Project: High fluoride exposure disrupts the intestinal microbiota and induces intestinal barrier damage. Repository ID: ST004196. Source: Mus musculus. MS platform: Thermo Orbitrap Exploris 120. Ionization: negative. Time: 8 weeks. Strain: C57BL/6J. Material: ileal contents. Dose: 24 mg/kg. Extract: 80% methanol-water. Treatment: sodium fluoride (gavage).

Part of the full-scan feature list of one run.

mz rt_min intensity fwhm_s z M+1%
511.3034 4.96 9.7e5 27 - -
509.2212 4.96 8.7e5 2 1 45
427.2610 4.96 8.4e5 2 1 34
649.1949 4.96 7.6e5 2 1 37
484.7650 4.96 7.4e5 2 2 56
591.1350 4.96 7.0e5 2 1 48
298.1156 4.96 6.1e5 14 2 25
287.6110 4.96 5.9e5 14 - -
688.9084 4.96 4.6e5 2 1 52
427.1419 4.97 9.3e5 2 1 35
539.2152 4.97 7.9e5 3 1 38
425.3012 4.97 6.8e5 2 1 25
316.7783 4.97 6.1e5 3 - -
459.2722 4.97 4.9e5 2 - -
449.2548 4.97 4.2e5 3 1 35
647.3414 4.97 2.0e6 3 1 39
512.3046 4.97 8.8e5 7 - -
289.6168 4.97 4.8e5 8 - -
305.1240 4.98 1.6e6 19 - -
297.6150 4.98 1.6e6 19 1 10
234.8194 4.98 8.0e5 3 - -
596.3612 4.98 5.4e5 3 1 41
518.3477 4.98 7.6e5 3 - -
411.2857 4.98 5.4e5 2 1 28
595.2429 4.98 4.7e5 9 - -
525.3028 4.99 1.1e6 24 - -
409.3173 4.99 4.0e5 3 1 33
609.3635 4.99 2.1e6 3 1 37
552.3320 4.99 2.0e6 3 1 40
625.3584 4.99 1.5e6 3 1 34
763.4262 4.99 1.0e6 2 1 42
596.3223 4.99 5.9e5 3 1 40
652.2573 4.99 4.1e5 2 1 54
527.2674 5.00 1.2e6 10 1 30
444.2782 5.00 8.5e5 2 1 23
544.2036 5.00 4.0e5 2 1 42
471.3109 5.00 4.4e5 4 1 35
352.2614 5.01 1.5e6 2 1 18
329.2328 5.01 5.9e5 8 - -
448.3058 5.01 5.8e5 2 1 30
